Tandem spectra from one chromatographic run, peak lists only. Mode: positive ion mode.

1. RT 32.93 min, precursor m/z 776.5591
strong (>30%): 776.556
weak (<5%): 59.045 117.094 272.158 347.164 362.116 362.695 383.317 403.357 426.826 439.244 529.844 532.050 548.290 577.941 637.649 653.234 709.543 729.853 760.579 772.345 773.030

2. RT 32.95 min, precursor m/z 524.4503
strong (>30%): 301.272 524.449
medium (5-30%): 302.272 319.276 359.314 360.315 417.355 507.431 522.597
weak (<5%): 111.118 131.105 133.079 257.245 303.279 327.202

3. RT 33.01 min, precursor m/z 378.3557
strong (>30%): 103.073 111.120 271.265 297.240 361.326
medium (5-30%): 97.096 99.110 105.088 109.088 113.139 125.145 126.132 131.109 213.213 265.155 272.275 273.266 321.223 329.313 330.300 363.320 376.257

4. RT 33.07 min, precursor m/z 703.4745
strong (>30%): 703.476
medium (5-30%): 701.560
weak (<5%): 133.086 286.219 303.179 310.198 311.213 313.307 313.723 357.330 371.087 400.342 490.411 503.309 540.477 542.458 564.381 683.540 684.533 685.520 699.879 700.562

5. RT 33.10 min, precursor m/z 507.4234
strong (>30%): 129.173 270.005 287.115 299.291 313.312 391.335 399.168 427.358 447.306 463.417 477.404 505.285
medium (5-30%): 103.963 283.235 315.124 376.064 376.427 419.347 452.413 463.660 475.466 479.851

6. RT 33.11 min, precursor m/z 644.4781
strong (>30%): 644.477
weak (<5%): 641.518

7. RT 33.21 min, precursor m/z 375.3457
strong (>30%): 297.243 298.242
medium (5-30%): 105.064 120.081 133.080 239.202 271.263 295.834 297.007 328.259 373.285
weak (<5%): 339.991

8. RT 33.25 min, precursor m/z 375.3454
strong (>30%): 134.974 171.048 264.148 284.277 297.238 314.290 321.211 373.232
medium (5-30%): 116.989 298.000 303.950 314.004 328.272 344.286 356.214

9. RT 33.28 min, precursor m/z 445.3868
strong (>30%): 443.338
medium (5-30%): 95.079 97.087 107.063 123.115 281.745 411.353 429.373 429.516 435.070 442.368 443.173
weak (<5%): 442.812

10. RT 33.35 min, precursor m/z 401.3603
strong (>30%): 303.204 399.335
medium (5-30%): 95.086 119.074 299.250 300.175 315.076 315.166 327.097 329.193 347.299 352.202 360.349 381.445 383.359 397.319 398.914 399.171 399.678

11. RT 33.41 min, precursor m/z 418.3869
strong (>30%): 97.094 151.090 295.232 356.313 373.213 401.357 402.373
medium (5-30%): 96.091 111.114 125.130 135.097 270.063 282.066 296.215 303.226 317.213 347.106 354.185 357.223 359.939 365.305 416.324

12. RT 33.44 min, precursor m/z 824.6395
strong (>30%): 255.243 256.267 287.688 313.249 824.645
medium (5-30%): 117.082 125.050 257.224 309.062 311.296 316.305 323.215 352.236 383.213 405.283 413.356 434.753 638.389 667.381 681.420 690.459 721.467

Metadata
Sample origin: Bacteria (unidentified marine isolate)
Acquired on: micrOTOF-Q II
Run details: method: C18 reverse phase, ESI positive, micrOTOF-Q II; insecticidal activity class: B; material: bacterial culture extract; medium: A1 liquid medium; extract: ethyl acetate
Title: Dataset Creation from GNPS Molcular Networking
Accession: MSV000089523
